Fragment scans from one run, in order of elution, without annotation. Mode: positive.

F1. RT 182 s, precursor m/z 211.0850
54.063 <54>
92.046 <44>
115.064 <31>
121.088 <61>
149.086 <42>
153.043 <61>
156.071 <55>
157.079 <78>
167.068 <50>
168.064 <36>
182.090 <80>
182.095 <68>
183.091 <85>
184.065 <42>
184.090 <49>
184.225 <26>
192.060 <38>
193.070 <100>
194.072 <37>
195.079 <68>
195.938 <56>
209.084 <51>

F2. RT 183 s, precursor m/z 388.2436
117.088 <12>
133.086 <100>
134.086 <24>
137.134 <9>
148.116 <9>
177.054 <9>
177.115 <48>
178.117 <10>
221.104 <8>
221.135 <9>
222.149 <8>
239.146 <11>
265.179 <16>
266.170 <10>
283.170 <17>
283.221 <9>
284.189 <10>
309.191 <9>
327.205 <16>
337.193 <8>
371.223 <20>
372.235 <16>

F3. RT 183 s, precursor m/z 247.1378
119.058 <2>
131.060 <18>
132.069 <54>
133.073 <10>
145.077 <24>
146.080 <5>
158.086 <7>
159.093 <6>
171.094 <4>
172.100 <7>
173.108 <3>
187.126 <7>
200.127 <2>
201.139 <59>
202.144 <11>
211.120 <3>
229.135 <100>
230.138 <10>

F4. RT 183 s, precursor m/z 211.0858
60.014 <35>
64.085 <53>
81.907 <46>
92.044 <58>
100.074 <70>
105.067 <54>
106.031 <72>
145.039 <52>
161.868 <49>
166.082 <42>
169.081 <39>
181.072 <46>
182.088 <56>
183.090 <49>
184.090 <100>
185.105 <59>
192.245 <42>
194.079 <65>
194.105 <54>
195.075 <54>
196.085 <54>
201.971 <59>

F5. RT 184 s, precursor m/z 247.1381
131.060 <27>
132.068 <54>
133.073 <12>
145.077 <27>
146.084 <13>
158.086 <5>
159.091 <5>
171.095 <4>
172.101 <7>
173.108 <5>
174.110 <2>
174.128 <2>
187.123 <4>
201.139 <52>
202.143 <7>
217.271 <2>
227.149 <4>
229.136 <100>
230.140 <13>
231.141 <3>

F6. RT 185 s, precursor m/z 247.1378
98.995 <8>
119.061 <15>
120.142 <9>
131.059 <31>
132.068 <50>
133.073 <15>
145.078 <75>
146.084 <34>
146.114 <10>
147.090 <8>
158.085 <10>
159.101 <9>
171.091 <9>
172.093 <15>
174.079 <8>
187.121 <19>
201.139 <62>
202.147 <33>
229.136 <100>
230.138 <28>
233.087 <8>
245.178 <10>

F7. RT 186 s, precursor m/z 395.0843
119.066 <12>
131.065 <12>
132.072 <15>
133.073 <10>
145.094 <12>
166.090 <10>
173.107 <10>
176.782 <11>
187.126 <14>
194.003 <12>
219.060 <10>
235.153 <14>
237.132 <15>
245.099 <15>
252.043 <11>
261.073 <14>
277.995 <12>
292.955 <11>
297.158 <13>
315.171 <100>
316.180 <13>
317.167 <10>

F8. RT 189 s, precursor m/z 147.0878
45.901 <2>
83.059 <2>
92.049 <5>
93.054 <2>
98.002 <2>
104.049 <5>
105.034 <2>
108.886 <2>
111.869 <2>
119.061 <18>
131.010 <3>
131.061 <57>
132.069 <100>
133.070 <9>
134.071 <2>
145.080 <2>

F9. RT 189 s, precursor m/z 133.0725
75.964 <6>
85.096 <10>
88.932 <7>
92.048 <26>
93.052 <6>
104.050 <11>
107.072 <8>
116.054 <9>
118.061 <10>
119.061 <10>
122.059 <10>
131.055 <8>
133.076 <100>

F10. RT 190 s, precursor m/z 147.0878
48.974 <2>
69.984 <2>
89.889 <3>
104.051 <3>
110.877 <2>
118.983 <3>
119.060 <9>
131.061 <38>
132.069 <100>
133.071 <11>
134.075 <2>

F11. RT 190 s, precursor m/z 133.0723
90.907 <46>
92.049 <81>
104.044 <50>
118.052 <50>
131.060 <100>

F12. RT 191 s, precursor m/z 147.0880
73.045 <3>
92.055 <2>
100.021 <2>
104.047 <4>
105.048 <2>
110.072 <2>
115.126 <2>
118.054 <2>
118.907 <3>
119.060 <10>
126.949 <3>
131.062 <31>
132.068 <100>
133.070 <14>
134.069 <2>
134.092 <2>

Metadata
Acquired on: impact
Extract: C18 solid-phase filter
Method: injection 20 uL
Material: sea surface water
Dataset: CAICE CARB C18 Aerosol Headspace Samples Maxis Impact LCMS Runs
